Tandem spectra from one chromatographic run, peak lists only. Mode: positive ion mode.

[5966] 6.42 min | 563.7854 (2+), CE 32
strong (>30%): 84.0445 86.0965 110.0715 563.7900
medium (5-30%): 83.0602 84.0805 101.0708 120.0806 126.0556 129.1032 132.1021 136.0758 138.0548 144.0655 186.0778 201.1225 204.0870 213.0972 229.1186 237.1254 559.0112 914.4584

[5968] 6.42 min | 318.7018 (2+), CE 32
strong (>30%): 84.0806 91.0540 110.0719 201.8661 202.8722 218.8706 220.8835 304.9405 318.7017 322.9554
medium (5-30%): 61.9854 235.5319 342.3183 342.7286

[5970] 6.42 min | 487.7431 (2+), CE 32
strong (>30%): 72.0809 187.1077 201.1239 215.1020 532.2748 661.3160 760.3873
medium (5-30%): 84.0447 86.0965 110.0715 136.0760 141.1032 183.1125 186.1232 212.1391 213.1423 229.1189 240.1344 241.1345 380.6945 533.2713 761.3891

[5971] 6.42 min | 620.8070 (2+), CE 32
strong (>30%): 110.0714 213.0982 620.8079
medium (5-30%): 130.0661 159.0920 188.1034 216.0979 583.2927 612.2939 929.4518 1000.5223 1028.5200 1029.5172
weak (<5%): 112.0868 143.0818 195.0879 312.1664 569.2907 583.7909 630.2827 901.4482 1001.5225

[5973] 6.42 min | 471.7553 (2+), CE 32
strong (>30%): 70.0653 74.0602 84.0445 84.0808 101.0714 110.0714 120.0808 129.1016 140.0707 203.1023 231.0973 462.2924 462.7474 471.7572 712.4135
medium (5-30%): 86.0964 102.0555 130.0504 136.0770 147.0777 185.0929 713.3967

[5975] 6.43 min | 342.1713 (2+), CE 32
strong (>30%): 86.0965 110.0715 156.0770 201.1236
medium (5-30%): 88.0394 141.1023 156.1020 183.1132 202.1266 229.1185 269.1605 340.1975 455.2247
weak (<5%): 138.0912 157.0799 159.0758 184.0952 187.0714 251.1519 289.6495 324.6547 456.2255

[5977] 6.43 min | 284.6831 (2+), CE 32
strong (>30%): 188.0685
medium (5-30%): 60.0447 138.0527 275.6785 436.3071 463.3161 481.3251
weak (<5%): 70.0655 71.2751 86.0963 100.1120 110.0717 156.0765 170.0591 252.6750 257.6639 266.6735 276.1790 418.2964 445.3091 464.3212 482.3308

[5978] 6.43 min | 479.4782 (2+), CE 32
strong (>30%): 84.0810 110.0716 434.2921
medium (5-30%): 69.6478 70.0656 72.0811 84.0453 86.0969 90.2089 113.9577 116.0961 120.0829 129.1037 130.0873 156.0782 197.4078 201.1255 288.6533 302.7940 473.9185 479.4728 543.7595

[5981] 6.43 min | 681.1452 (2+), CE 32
strong (>30%): 110.0715 209.1398
medium (5-30%): 129.1022 136.0755 164.1181 201.1245 235.1429 237.1347 253.0932 334.1524 352.1619 621.2927 674.8264 675.6495 675.9753 695.3011 732.3322 789.8445 846.3851 903.9049 904.3964 953.4407

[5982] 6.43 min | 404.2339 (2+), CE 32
strong (>30%): 110.0708 395.2267 395.7332
medium (5-30%): 84.0808 86.0966 92.8737 129.5776 159.0910 244.7988 369.1845

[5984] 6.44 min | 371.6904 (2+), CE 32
strong (>30%): 70.0649 72.0814 110.0714 216.2731 225.0981 312.1487 403.3388
medium (5-30%): 82.7985 172.9596

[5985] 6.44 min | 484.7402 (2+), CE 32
strong (>30%): 110.0716 285.1230
medium (5-30%): 70.0655 72.0811 84.0447 86.0968 102.1069 133.0616 136.0763 156.0778 167.0916 168.0278 195.0885 484.7459 545.2847

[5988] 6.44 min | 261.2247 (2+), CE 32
strong (>30%): 112.1126 252.7110 253.2128 393.3116
medium (5-30%): 58.0656 72.9361 84.0810 85.0289 86.0321 132.1020 201.0456 202.1188 202.1636 214.9607 215.1780 224.1865 252.2079 376.2958 463.3227 464.3930
weak (<5%): 81.7310

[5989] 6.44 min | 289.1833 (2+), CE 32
strong (>30%): 86.0967 110.0711 132.1019 282.1442
medium (5-30%): 86.1060 126.8398 158.0456 216.8732 249.0065 271.1483

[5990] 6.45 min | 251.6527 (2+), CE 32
strong (>30%): 86.0964 88.0394 187.1077 206.9799 236.9919 288.2028
medium (5-30%): 70.0654 72.0807 112.0879 127.0868 132.1028 142.0867 152.0696 175.1197 188.9702 218.9803 234.1335 239.1512 271.1777 274.1864 311.1825 387.2714

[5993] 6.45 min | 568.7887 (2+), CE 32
strong (>30%): 110.0715 156.0769 212.1397 240.1344 568.7881 897.4439
medium (5-30%): 84.0443 113.0711 114.0553 195.1131 201.1234 229.1181 241.1307 532.2762 538.7569 547.2727 560.2780 669.3310 760.3882 798.3779 799.3767 898.4465

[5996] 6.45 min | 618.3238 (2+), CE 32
strong (>30%): 86.0964 101.0711 110.0717 129.1024 147.0771 275.1730 618.3228
medium (5-30%): 87.0554 115.0507 129.0666 130.0495 136.0760 198.0897 201.1280 216.0991 292.1678 312.1308 438.2369 552.2805 665.3576 778.4438 906.5071

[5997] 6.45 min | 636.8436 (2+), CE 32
strong (>30%): 110.0713 136.0756 460.2773 632.2987
medium (5-30%): 101.0716 129.1024 131.1172 165.0543 182.0810 237.1250 247.1086 253.0939 442.2690 461.2813 627.8000 628.2880 631.7999 632.0481 632.5488 632.7994 788.0430 788.3797

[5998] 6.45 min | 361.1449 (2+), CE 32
strong (>30%): 110.0714 361.1448
medium (5-30%): 86.0963 156.0777 201.1239 247.0908 280.6306 303.6337 388.1646 584.2186
weak (<5%): 132.5118 138.4432 176.5617 198.5863 294.6276 304.1315 352.1382 449.1880

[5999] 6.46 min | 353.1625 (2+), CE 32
strong (>30%): 86.0967 110.0714 156.0768 201.1242 353.1595
medium (5-30%): 53.0596 56.6307 56.8644 70.0647 84.0449 90.8692 91.6667 130.1982 157.0194 229.1203 344.1469 683.3162

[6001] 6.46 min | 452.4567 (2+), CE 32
strong (>30%): 86.0965 110.0717
medium (5-30%): 66.6199 70.0652 72.0812 74.0611 84.0444 84.0809 88.0392 120.0665 129.1023 136.0754 152.0807 156.0769 180.0739 201.1240 253.0964 372.4590 443.2172 790.2760

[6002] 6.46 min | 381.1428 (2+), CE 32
strong (>30%): 72.0810 110.0712 112.6007 136.0780 167.3550 172.6393 224.7955 301.1194 337.1083 345.6234 376.6687

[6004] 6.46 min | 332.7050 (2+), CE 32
strong (>30%): 72.0807 74.0602 110.0711 156.0778 183.1144 315.1961 319.0980 323.6961 332.7014
medium (5-30%): 175.1181 218.8657 309.6917 546.2929

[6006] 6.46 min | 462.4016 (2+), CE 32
strong (>30%): 84.0447 84.0805 86.0960 110.0711 120.0815 129.1025 136.0761
medium (5-30%): 70.0652 72.0812 87.0554 124.1365 274.1198 382.6495 477.7531

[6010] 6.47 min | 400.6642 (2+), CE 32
strong (>30%): 86.0967 110.0717
medium (5-30%): 84.0443 84.0801 86.1068 104.1075 129.1027 184.0731 205.9514 388.5289 388.8711 424.1833 481.8305 541.4989

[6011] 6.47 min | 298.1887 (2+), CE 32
strong (>30%): 300.0621
medium (5-30%): 266.0249 281.0528 282.0508 283.0396 284.0316 301.0597
weak (<5%): 73.0468 81.0705 218.6534 227.1499 267.0053 285.0328 299.9832 481.3133

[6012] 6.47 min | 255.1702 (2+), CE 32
strong (>30%): 215.1652 237.1598 246.1648
medium (5-30%): 70.0652 112.0867 114.1025 145.1233 159.1200 166.1293 167.1183 168.1257 174.1258 181.1150 188.1223 201.1668 215.6663 223.1615 224.1699 224.6697 228.1548 237.6610 246.6674

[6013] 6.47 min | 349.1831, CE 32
strong (>30%): 349.1832
weak (<5%): 348.9835

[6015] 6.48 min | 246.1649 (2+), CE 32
strong (>30%): 183.9124 215.1653 237.1601
medium (5-30%): 70.0653 112.0874 114.1031 145.1233 166.1289 167.1176 168.1254 174.1265 181.1140 188.1229 199.9441 201.9238 213.9598 215.6656 217.9540 223.1636 228.1553 231.9704 237.6618

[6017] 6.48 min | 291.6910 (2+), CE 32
strong (>30%): 74.0602 218.8678 463.3188 481.3279
medium (5-30%): 56.0499 84.0443 130.7477 200.8591 202.8707 219.8707 220.8824 261.8896 273.6830 277.9181 282.6868 291.6910 435.3267 436.3056 464.3161 482.3239

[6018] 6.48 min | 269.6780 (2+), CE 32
strong (>30%): 84.9592 89.5953 125.4627 149.5292 156.0776 184.0285 217.8525 280.7881 411.7373 463.3137 482.3383

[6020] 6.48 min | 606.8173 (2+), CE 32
strong (>30%): 84.0442 84.0809 86.0966 110.0716 129.1022 136.0763 597.8128 598.3059 606.8210 681.6371
medium (5-30%): 101.0711 130.0502 147.0772 195.0874 201.1240 209.0916 209.1317 223.1095 226.1212 444.2829 589.3032 681.9700

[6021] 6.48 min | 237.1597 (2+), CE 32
strong (>30%): 223.0635
medium (5-30%): 59.2729 73.0469 91.0563 107.0524 114.1024 174.9532 192.9649 204.9654 206.9839 207.0318 207.0705 215.1633 222.9789 225.0784
weak (<5%): 59.2655 70.0647 89.0419 145.1224 188.9695 223.1628 228.1539

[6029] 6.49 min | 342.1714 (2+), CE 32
strong (>30%): 86.0965 110.0713 156.0770 201.1234
medium (5-30%): 88.0393 141.1022 156.1021 159.0768 183.1134 202.1270 229.1175 269.1596 340.1967 455.2252
weak (<5%): 138.0919 155.1187 157.0805 184.0982 187.0721 251.1535 289.6504 456.2299

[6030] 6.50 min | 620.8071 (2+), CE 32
strong (>30%): 86.0965 101.0710 110.0715 126.0549 129.1023 132.1021 201.1242
medium (5-30%): 129.0679 136.0757 138.0544 144.0662 147.0765 186.0763 204.0881 274.0919 576.3101 617.1064 617.3107 617.5117 691.3358 759.3919 802.0705

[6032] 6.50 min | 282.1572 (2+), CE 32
strong (>30%): 253.8818 300.0620
medium (5-30%): 110.0721 156.0777 191.8557 195.0873 213.0988 221.9851 223.0971 249.9809 264.1476 267.9928 284.0372 285.0151 297.1858 301.0565 302.8104

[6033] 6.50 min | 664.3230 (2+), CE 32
strong (>30%): 110.0715 213.0983 664.3239
medium (5-30%): 159.0920 202.0828 626.8068 1016.4859 1087.5579 1115.5497
weak (<5%): 93.0450 115.0504 130.0662 157.0607 195.0868 312.1656 612.8105 627.3045 655.3247 655.8197 717.3193 988.4901 1116.5392

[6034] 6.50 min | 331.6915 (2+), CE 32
strong (>30%): 72.0809 110.0717 213.0977 308.6872 312.1717 315.1935 322.6844 331.6933
medium (5-30%): 70.0654 95.3901 156.5924 166.0616 237.1336 297.1852 302.7699 304.6695 313.6823 333.2059 424.2597 442.2740 527.2897 545.3008

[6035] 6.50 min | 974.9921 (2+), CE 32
strong (>30%): 974.9844
medium (5-30%): 326.1710 755.8696 756.3577 1510.6968 1511.6984
weak (<5%): 187.1443 197.1297 216.0982 261.1567 295.1391 308.1631 332.1960 442.1848 675.3761 747.3474 756.8417 812.4244 965.9711 966.4726 966.9718 1493.6831

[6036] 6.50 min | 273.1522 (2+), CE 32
strong (>30%): 202.9119 258.8999
medium (5-30%): 56.2473 110.0718 156.0777 164.8988 195.0872 213.1001 218.8692 219.8768 220.8839 230.9094 240.8908 264.1491 289.1453 315.1980

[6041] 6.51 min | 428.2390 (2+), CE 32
strong (>30%): 74.0600 84.0445 84.0808 110.0708 203.1034 302.8224 359.9905 396.1055 414.1222 419.2195 625.3830

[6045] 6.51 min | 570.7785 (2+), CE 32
strong (>30%): 84.0444 110.0715 136.0746 566.5205
medium (5-30%): 83.0606 84.0806 86.0966 88.0393 101.0709 129.1028 165.0543 182.0812 201.1240 209.1399 444.2851 462.2927 561.7639 562.0122 562.2670 566.2730 566.7720 570.7758

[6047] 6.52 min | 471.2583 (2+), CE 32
strong (>30%): 84.0444 110.0715 462.2984 471.2596
medium (5-30%): 70.0652 86.0965 101.0707 102.0550 130.0496 147.0778 195.0775 201.1265 203.1017 249.0993 299.2009 411.7071 420.7112 434.7077 443.7150 444.2863 462.7470 640.3680

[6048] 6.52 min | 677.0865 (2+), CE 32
strong (>30%): 110.0714 130.0500 147.0766 666.0772 677.0842
medium (5-30%): 129.1024 143.0812 155.0937 161.0919 171.0772 187.1081 209.1012 215.1024 260.1588 266.1212 384.7037 468.7493 665.8250 666.3304 666.5825 672.5790 936.4935

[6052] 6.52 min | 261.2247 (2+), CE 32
strong (>30%): 252.7115 253.2130 261.2260
medium (5-30%): 58.0654 84.0808 85.0286 112.1127 143.0856 174.9747 183.1165 201.1797 202.1623 203.1070 210.6740 215.1789 224.1844 243.1383 252.2039 376.2924 393.3127 394.3146 464.3826

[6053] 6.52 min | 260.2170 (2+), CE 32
strong (>30%): 84.0806 85.0285 112.1119 183.9120 201.6594 213.9606 227.9372 251.7024
medium (5-30%): 58.0651 81.0695 168.9273 185.9279 201.1114 202.1605 203.9382 210.1733 213.9214 219.8743 231.9695 252.2054 302.8267 391.2947

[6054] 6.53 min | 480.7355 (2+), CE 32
strong (>30%): 435.2933
medium (5-30%): 72.0809 84.0807 187.1078 215.1027 237.1597 238.1633 351.2352 417.2802 434.2967 436.3026 462.3005 532.2744 647.2979 746.3621
weak (<5%): 120.0661 192.1389 193.1387 223.1435 224.1469 333.2245 350.2345

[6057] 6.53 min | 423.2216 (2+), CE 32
strong (>30%): 72.0808 187.1079 631.3401
medium (5-30%): 141.1022 188.1119 201.1227 215.1032 229.1167 236.1656 239.1517 274.1884 287.1356 290.2107 316.1754 352.2484 403.2303 406.2947 502.2989 532.2734 632.3451
weak (<5%): 70.0651 170.0824

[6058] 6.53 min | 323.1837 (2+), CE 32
strong (>30%): 110.0715 156.0775 218.8684 275.1238 282.1697 296.1663 305.1744 314.1788 314.6825 323.1862
medium (5-30%): 81.0700 147.0729 190.8735 201.1287 208.8832 247.1320 276.8692 282.6769 291.1764 293.1328 305.6738 308.9354

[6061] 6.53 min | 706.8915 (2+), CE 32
strong (>30%): 129.1024 706.8934
medium (5-30%): 130.0502 147.0766 186.1239 216.0980 240.1345 260.1601 565.2975 583.3077 682.3782 731.4044
weak (<5%): 102.0552 470.2183 585.3352 633.8580 654.3726 660.3690 684.4007 698.3799 753.4163 830.4703

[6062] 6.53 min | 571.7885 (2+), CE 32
strong (>30%): 84.0445 84.0810 86.0966 110.0715 129.1024 201.1232
medium (5-30%): 101.0713 102.0555 120.0804 126.0552 130.0497 136.0750 138.0537 144.0662 186.0773 226.1185 241.0824 259.0949 460.2560 471.1747 559.3124 584.2568

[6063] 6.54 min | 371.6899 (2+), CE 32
strong (>30%): 72.0809 84.0446 118.0864
medium (5-30%): 55.0547 70.0287 84.0810 88.0396 101.0708 129.0663 129.1028 139.0869 187.1077 219.1304 233.1173 238.1190 240.0948 337.1852 510.2690 625.3008
weak (<5%): 84.0552 331.1711 608.2676

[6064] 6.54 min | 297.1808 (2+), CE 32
strong (>30%): 299.0618
medium (5-30%): 265.0214 281.0517 283.0303 300.0616
weak (<5%): 73.0470 81.0702 87.0551 91.0572 225.0439 226.6491 227.1552 235.6536 250.8761 258.6565 261.1499 266.9927 282.0516 283.0970 284.0316 285.0468 299.0055

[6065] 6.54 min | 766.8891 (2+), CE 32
strong (>30%): 110.0714 129.1029
medium (5-30%): 120.0814 126.0557 130.0496 136.0769 138.0544 147.0768 204.0879 226.1205 301.1261 700.3611 714.3785 718.0140 725.3524 757.8651 758.3772 760.0584 760.3680 760.7079 1047.0381 1199.6357

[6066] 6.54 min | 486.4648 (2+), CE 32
strong (>30%): 84.0808 86.0965 110.0716 129.1024 201.1234
medium (5-30%): 72.0808 84.0445 87.0552 88.0397 141.1019 156.0765 158.0928 183.1127 202.1279 229.1193 565.6671 565.9922 566.3276 571.6689 571.9953 572.3277 572.6633

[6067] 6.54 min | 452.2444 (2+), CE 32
strong (>30%): 86.0964 110.0714
medium (5-30%): 70.0654 72.0809 74.0601 84.0445 84.0808 111.0752 129.1026 130.0659 136.0753 166.0611 201.1233 209.1395 237.1250 253.0936 284.1026 301.1312 302.1297 513.2501 513.5854 567.9418

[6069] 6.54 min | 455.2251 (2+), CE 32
strong (>30%): 110.0713 156.0770
medium (5-30%): 84.0449 84.0810 86.0965 97.1728 120.0816 129.1024 159.0762 188.4122 269.1648 391.9309 446.2357 462.2946 508.3033 695.3946

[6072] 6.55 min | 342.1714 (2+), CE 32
strong (>30%): 86.0966 110.0713 156.0770 201.1239
medium (5-30%): 88.0391 116.0707 141.1025 156.1031 183.1133 229.1193 245.0938 269.1601 340.2010 455.2228 456.2242
weak (<5%): 202.1283 324.6471

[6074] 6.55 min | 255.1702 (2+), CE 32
strong (>30%): 180.9806 196.9200 223.0233 223.0647 225.0427 227.0224 227.1383 240.9346 240.9995 241.0428
medium (5-30%): 112.1136 114.0542 129.6612 180.9137 192.7041 205.0170 214.9171 237.1594

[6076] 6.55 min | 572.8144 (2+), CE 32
strong (>30%): 84.0444 86.0965 129.1024 131.1181 242.1497 903.4813
medium (5-30%): 84.0809 101.0713 110.0718 126.0554 138.0549 186.0765 201.1236 225.1236 231.0977 261.1554 274.0925 332.1925 360.1403 563.8080 564.3063 904.4773

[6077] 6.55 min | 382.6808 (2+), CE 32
strong (>30%): 70.0291 72.0810 88.0396
medium (5-30%): 54.0403 58.2872 64.7507 70.0653 73.4417 84.0451 120.4090 129.1030 197.3020 255.0948 302.7783 677.3122

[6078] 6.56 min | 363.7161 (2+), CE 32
strong (>30%): 87.0555 116.0709 132.0767 385.2567 484.3233
medium (5-30%): 70.0654 72.0805 84.0441 86.0962 88.0393 112.0870 115.0506 136.0389 226.0810 239.1492 243.1101 263.1007 280.1297 326.1892 346.1960 346.6943 386.2595

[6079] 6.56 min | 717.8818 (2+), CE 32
strong (>30%): 129.1024 717.8899
medium (5-30%): 101.0707 102.0550 110.0715 126.0556 130.0500 136.0759 138.0546 144.0653 147.0769 185.1656 186.0774 201.1219 240.1346 682.3610 753.3842 812.4261 839.9041 852.4396
weak (<5%): 213.1600 840.4449

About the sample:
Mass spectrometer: Thermo Q Exactive HF-X Orbitrap
Study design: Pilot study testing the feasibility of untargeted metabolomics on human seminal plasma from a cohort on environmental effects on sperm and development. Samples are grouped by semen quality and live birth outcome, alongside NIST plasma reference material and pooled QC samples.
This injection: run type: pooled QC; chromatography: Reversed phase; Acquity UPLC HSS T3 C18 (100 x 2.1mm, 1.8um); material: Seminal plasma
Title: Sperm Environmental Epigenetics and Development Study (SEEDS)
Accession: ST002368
